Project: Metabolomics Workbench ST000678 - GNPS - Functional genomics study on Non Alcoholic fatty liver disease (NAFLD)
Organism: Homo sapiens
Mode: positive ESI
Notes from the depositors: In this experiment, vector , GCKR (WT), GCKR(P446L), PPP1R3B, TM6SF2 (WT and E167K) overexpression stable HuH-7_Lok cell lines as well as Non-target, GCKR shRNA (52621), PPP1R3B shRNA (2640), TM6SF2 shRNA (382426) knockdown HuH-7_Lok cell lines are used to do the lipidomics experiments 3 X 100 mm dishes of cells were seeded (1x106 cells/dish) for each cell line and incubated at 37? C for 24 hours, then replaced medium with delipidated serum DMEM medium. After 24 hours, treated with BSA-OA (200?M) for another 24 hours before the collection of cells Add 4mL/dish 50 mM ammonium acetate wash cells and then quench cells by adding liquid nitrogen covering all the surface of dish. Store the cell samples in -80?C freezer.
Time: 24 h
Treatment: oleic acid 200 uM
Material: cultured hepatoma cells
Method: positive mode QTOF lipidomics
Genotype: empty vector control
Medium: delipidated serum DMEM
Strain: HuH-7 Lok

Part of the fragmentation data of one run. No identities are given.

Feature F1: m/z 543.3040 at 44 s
{"data": [[59.0646,2],[87.0589,9],[128.0745,1],[128.0857,1],[128.1190,3],[129.0683,3],[129.1022,100],[327.2011,2],[328.2078,3],[415.2306,3],[437.1838,10],[437.2009,19],[461.1851,1],[526.3743,8],[543.3063,84]]}

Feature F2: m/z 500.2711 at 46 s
{"data": [[71.0859,4],[86.0722,40],[86.0980,5],[88.1129,4],[89.0605,12],[133.0845,14],[157.0208,3],[157.1602,5],[161.1189,2],[177.1122,9],[201.1845,8],[221.1367,4],[230.2449,11],[232.0365,4],[245.2130,7],[265.1595,4],[283.1790,2],[327.2021,7],[331.1297,4],[371.2282,29],[377.2929,2],[387.1898,3],[395.2982,2],[398.9752,2],[415.2022,2],[439.1933,3],[439.3182,6],[465.3208,4],[482.4059,2],[483.2393,2],[483.3534,100]]}

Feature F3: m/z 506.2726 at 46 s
{"data": [[59.0626,3],[74.0630,3],[88.1138,11],[89.0706,3],[90.0669,6],[92.0720,8],[119.0255,4],[119.0877,4],[120.0865,3],[133.0648,6],[199.9842,3],[230.2469,3],[231.2482,3],[265.1091,2],[333.1427,4],[372.0244,3],[385.8881,6],[385.9810,5],[411.1891,4],[415.2138,19],[416.2288,3],[437.1982,6],[438.1855,22],[438.2209,8],[444.1960,2],[445.9602,3],[457.2573,4],[471.2461,4],[471.2859,9],[488.2640,14],[489.2495,6],[489.2785,3],[489.3334,3],[489.3827,6],[504.7304,2],[506.2771,100]]}

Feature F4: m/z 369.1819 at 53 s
{"data": [[55.0593,1],[59.0622,4],[83.0485,5],[88.1125,5],[93.0751,2],[124.1133,1],[164.9536,1],[175.0113,3],[177.1272,1],[184.9970,4],[197.1264,1],[204.9619,2],[227.0437,3],[227.0597,4],[231.0766,1],[245.2131,1],[257.0575,20],[266.1088,2],[266.9758,6],[266.9982,2],[268.0163,2],[301.1390,2],[313.1210,100],[316.2694,2],[327.0701,5],[351.2058,2],[351.2137,4],[351.3165,5],[352.1798,3],[352.3274,1],[369.1841,96]]}

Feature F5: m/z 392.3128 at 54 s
{"data": [[57.0765,1],[88.1140,1],[113.1380,1],[114.0940,1],[149.0209,16],[150.0228,3],[167.0370,2],[168.0363,2],[205.0849,3],[250.2068,1],[252.0565,1],[261.9748,1],[271.9508,1],[279.1593,2],[280.1536,2],[280.1718,1],[309.1517,2],[309.1624,1],[350.9855,1],[351.1992,1],[357.1877,3],[392.3136,100]]}

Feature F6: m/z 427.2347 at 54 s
{"data": [[59.0628,25],[71.0880,1],[89.0619,1],[105.0294,1],[149.0199,2],[284.1732,1],[322.9688,2],[323.0314,2],[344.9907,3],[347.2520,1],[348.8886,1],[409.0057,1],[409.2812,1],[410.1940,1],[410.2597,4],[410.3181,9],[427.2357,100]]}

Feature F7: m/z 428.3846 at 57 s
{"data": [[59.0628,27],[88.1136,7],[102.1298,2],[174.1458,1],[271.1560,1],[285.1325,1],[323.9647,1],[327.0727,2],[368.0074,1],[368.2186,1],[369.1717,1],[383.3151,2],[383.3335,3],[392.3178,1],[393.2493,2],[393.2973,1],[411.1718,3],[411.2711,1],[411.3142,5],[411.3372,1],[428.3840,100]]}

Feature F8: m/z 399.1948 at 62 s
{"data": [[59.0609,5],[83.0848,3],[119.0864,36],[133.0709,2],[136.0778,4],[147.1160,2],[171.1420,2],[173.0934,10],[175.0559,7],[180.9712,7],[199.0741,33],[235.1492,5],[250.0984,16],[256.9655,15],[270.8736,8],[287.0724,22],[298.1028,4],[299.1743,12],[317.1111,8],[317.1247,28],[338.9514,15],[338.9700,100],[338.9982,6],[343.1284,55],[381.2382,10],[381.3131,32],[382.2925,5],[382.3055,10],[399.1986,83]]}

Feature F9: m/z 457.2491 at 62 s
{"data": [[57.0753,4],[59.0636,7],[71.0865,7],[88.1104,3],[99.0077,2],[101.0250,2],[113.1324,8],[117.0165,1],[119.0869,3],[133.0994,1],[159.1253,1],[161.1295,2],[180.9802,33],[198.9897,29],[311.1123,17],[337.2147,1],[397.2166,1],[397.2686,2],[421.1798,1],[422.3305,4],[423.2424,39],[438.8600,1],[440.2681,100],[440.3159,1]]}

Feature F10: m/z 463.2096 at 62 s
{"data": [[59.0635,45],[334.0975,7],[350.1690,29],[422.1739,16],[446.2271,100]]}

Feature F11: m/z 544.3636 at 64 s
{"data": [[88.1123,18],[102.1317,1],[119.0822,1],[130.0961,1],[173.1045,1],[224.0132,1],[232.1424,1],[261.1078,2],[266.1674,8],[274.2696,2],[299.1641,1],[355.2899,1],[369.3644,1],[414.1757,2],[424.1821,8],[482.0699,2],[526.3695,2],[526.4229,1],[527.2685,1],[527.3583,1],[527.4006,2],[527.4241,1],[542.6274,3],[544.3619,100]]}

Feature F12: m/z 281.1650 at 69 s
{"data": [[57.0717,2],[80.0275,1],[93.0350,1],[121.0287,4],[122.0246,1],[122.0341,4],[123.0332,3],[127.0872,2],[135.0915,1],[149.0226,53],[150.0271,79],[151.0272,100],[155.1127,2],[203.0454,1],[205.0846,4],[206.0892,9],[207.0913,19],[220.9742,1],[221.0152,3],[221.1169,2],[239.1461,3],[240.0069,1],[245.2230,3],[263.2105,1],[281.1620,32]]}

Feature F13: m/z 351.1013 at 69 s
{"data": [[59.0612,1],[119.0884,2],[127.0837,19],[197.1369,8],[351.1024,100]]}

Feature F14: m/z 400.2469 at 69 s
{"data": [[59.0630,6],[88.0802,8],[88.1133,100],[91.0577,4],[107.0852,2],[119.0853,5],[133.0651,32],[165.1336,6],[187.0998,16],[233.1095,13],[233.1232,4],[264.2569,7],[265.1272,7],[299.1799,10],[338.9606,11],[341.0990,15],[347.2054,3],[364.2702,11],[383.1800,13],[383.2155,11],[383.3260,11]]}

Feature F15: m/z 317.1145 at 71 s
{"data": [[59.0611,1],[88.1127,2],[98.9738,5],[188.0913,2],[196.9464,1],[197.0712,4],[246.2257,5],[256.9623,25],[256.9861,1],[257.1454,1],[258.1320,2],[264.2332,1],[275.1409,1],[281.2574,3],[282.2494,13],[282.2757,1],[299.2550,6],[300.2540,5],[300.2736,4],[317.1158,100]]}

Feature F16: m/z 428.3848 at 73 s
{"data": [[59.0627,29],[81.0699,1],[88.1127,17],[89.1152,1],[102.1298,7],[133.0729,1],[185.1202,2],[290.9492,1],[301.2294,2],[308.1956,3],[333.2682,3],[356.3350,1],[367.9337,4],[368.0230,4],[369.1158,1],[375.3290,4],[383.3160,5],[383.3415,7],[387.0318,4],[392.3088,4],[397.1853,1],[397.2008,3],[411.1743,5],[411.2278,3],[411.2440,3],[411.3471,3],[428.3840,100]]}

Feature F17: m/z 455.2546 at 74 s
{"data": [[59.0627,41],[59.0898,1],[88.1143,4],[143.1502,1],[157.1611,1],[177.1292,1],[205.1560,1],[246.2165,1],[266.1767,1],[394.9210,1],[395.0872,1],[397.1863,1],[402.2841,1],[414.2588,1],[414.2698,2],[437.2964,2],[438.3191,1],[438.3487,6],[438.3787,1],[455.2512,100]]}

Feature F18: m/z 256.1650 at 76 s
{"data": [[59.0486,2],[59.0600,3],[84.0789,11],[85.0421,8],[89.0622,3],[91.0582,4],[102.0932,2],[105.0359,23],[113.9493,13],[113.9544,5],[127.0869,31],[133.0856,7],[149.1321,4],[154.9817,32],[155.0032,6],[155.0860,3],[163.0741,63],[173.1220,3],[196.9156,3],[197.0811,5],[214.1178,5],[214.1519,28],[214.1787,2],[238.1460,5],[239.1365,100],[239.1981,4]]}

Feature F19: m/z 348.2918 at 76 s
{"data": [[69.0460,1],[98.9832,24],[105.0685,2],[113.0587,15],[119.0882,4],[123.0850,2],[137.1008,1],[149.0899,5],[149.1330,3],[163.1127,3],[171.1000,6],[171.1240,6],[174.9953,6],[189.1564,6],[194.1634,2],[252.9921,12],[303.1775,2],[312.3264,11],[313.2285,4],[313.2698,25],[313.2889,8],[330.2436,6],[330.2757,4],[331.0006,43],[331.1612,8],[331.2151,8],[331.2623,38],[331.2848,8],[331.2941,14],[348.2867,100]]}

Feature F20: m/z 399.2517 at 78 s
{"data": [[57.0701,1],[59.0615,4],[88.1139,1],[101.0984,1],[121.0337,1],[136.0602,1],[143.0110,1],[173.0960,1],[180.9745,1],[183.1188,1],[199.0711,9],[205.1178,1],[229.1019,1],[234.9290,1],[250.0882,3],[250.1003,1],[256.9643,12],[256.9914,2],[278.9525,1],[294.9605,2],[297.0063,1],[299.1555,12],[299.1695,5],[299.2117,1],[311.1499,1],[317.1152,13],[317.2192,1],[338.8824,4],[338.9677,30],[353.3253,1],[381.2874,1],[381.3149,1],[382.2906,4],[382.3328,6],[382.3727,3],[399.2529,100]]}

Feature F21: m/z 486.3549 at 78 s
{"data": [[59.0627,9],[71.0591,13],[88.1101,100],[97.0654,6],[117.1081,21],[173.1183,8],[208.1459,4],[381.9960,6],[382.2292,22],[424.0040,18],[425.8777,6],[426.3235,18],[428.0052,12],[469.2663,6]]}

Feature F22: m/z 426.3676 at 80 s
{"data": [[59.0613,18],[71.0920,1],[88.1137,4],[102.1315,1],[107.0826,1],[133.0685,6],[205.0844,1],[234.1131,1],[259.1205,1],[259.1342,3],[292.1590,3],[331.2641,1],[365.9757,1],[385.1710,3],[385.1909,2],[409.2746,1],[426.3638,100]]}

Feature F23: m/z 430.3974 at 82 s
{"data": [[59.0626,21],[60.0660,2],[88.1126,9],[102.1255,1],[102.1319,1],[121.1000,2],[129.0514,1],[133.0625,3],[268.1370,2],[293.1226,1],[310.0333,1],[310.1725,1],[311.2873,6],[311.3024,3],[313.1401,1],[343.2204,3],[347.1341,1],[372.2279,1],[372.3096,1],[395.2231,1],[395.2405,1],[395.2862,4],[413.2946,1],[413.3033,7],[430.3956,100]]}

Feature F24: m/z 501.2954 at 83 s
{"data": [[59.0622,59],[122.0696,100],[132.1342,7],[205.1171,4],[380.2603,92],[380.2854,6],[394.9145,5],[396.8733,21],[438.9766,6],[440.9600,16],[440.9749,6]]}

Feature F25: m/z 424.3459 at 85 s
{"data": [[59.0641,4],[60.0851,1],[84.0837,1],[85.0264,4],[85.1036,1],[88.1133,1],[95.0823,2],[102.1281,1],[103.0401,1],[121.0924,1],[133.0855,3],[149.0269,5],[149.1312,1],[169.1889,1],[171.1691,1],[177.1020,1],[236.1387,3],[239.1499,18],[250.1774,1],[251.1980,1],[256.9528,1],[263.1562,1],[263.2145,1],[320.0293,1],[323.2350,5],[366.2661,1],[366.3107,2],[371.2899,3],[389.3130,2],[407.1423,2],[407.2406,1],[407.2930,4],[407.3086,1],[407.3338,20],[424.3459,100]]}

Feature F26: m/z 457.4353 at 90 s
{"data": [[59.0619,35],[71.0879,5],[74.0987,9],[88.0755,3],[88.1129,100],[95.0905,4],[130.1171,2],[142.0850,5],[171.1101,6],[195.0947,2],[198.9968,9],[296.2965,3],[337.1989,11],[337.2260,3],[352.3206,8],[375.1951,14],[397.1728,9],[397.2090,12],[398.1846,6],[423.2365,9],[439.3064,12],[440.2531,36],[440.2773,3],[457.4381,97]]}

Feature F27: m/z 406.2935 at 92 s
{"data": [[81.0178,3],[108.0435,2],[136.0714,1],[149.0453,4],[150.0854,1],[164.1020,5],[172.9839,2],[178.1192,3],[186.0827,1],[207.0334,6],[207.1585,1],[223.0635,9],[262.1729,2],[264.1520,3],[267.0062,1],[276.1535,2],[278.1729,2],[279.1767,3],[281.0521,5],[283.9072,3],[292.1917,2],[297.0791,12],[323.1709,2],[323.2026,1],[333.0983,3],[335.2863,4],[365.1344,2],[365.1550,3],[365.2010,2],[371.2591,1],[371.2765,1],[371.3013,2],[388.2830,3],[389.1050,2],[389.2997,3],[406.2924,100]]}

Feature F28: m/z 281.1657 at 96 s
{"data": [[57.0724,1],[84.0807,1],[93.0309,1],[121.0275,5],[122.0306,3],[123.0315,3],[127.0882,2],[149.0225,56],[150.0255,81],[151.0275,100],[198.0901,2],[205.0860,3],[206.0876,7],[207.0903,17],[239.1542,2],[263.2374,1],[281.1646,28]]}

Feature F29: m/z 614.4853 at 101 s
{"data": [[59.0517,1],[133.0848,3],[177.1119,2],[185.1920,3],[229.2053,1],[229.2185,3],[273.2467,5],[282.2707,1],[300.2943,2],[301.1328,4],[302.1522,1],[317.2731,1],[335.1224,8],[335.2990,1],[336.1332,8],[353.3292,3],[415.2569,4],[463.3637,3],[553.4308,3],[578.2366,1],[596.5059,15],[597.4544,20],[597.4721,5],[614.4789,100]]}

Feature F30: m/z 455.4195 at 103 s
{"data": [[59.0628,11],[71.0841,2],[88.1122,39],[102.1248,3],[115.0373,2],[134.0952,2],[177.1386,4],[216.0567,2],[283.2747,6],[293.1832,7],[294.1846,4],[301.1404,2],[302.1393,4],[313.2771,22],[314.2743,100],[331.1515,2],[335.1681,6],[350.2971,15],[350.3329,3],[354.1593,4],[367.1413,7],[373.1956,4],[373.2242,4],[374.3075,5],[392.3168,5],[394.2385,2],[395.1198,7],[395.1769,19],[396.3888,4],[414.2685,27],[420.3132,15],[420.3505,4],[437.1661,4],[437.2889,11],[437.3122,7],[455.4222,93]]}
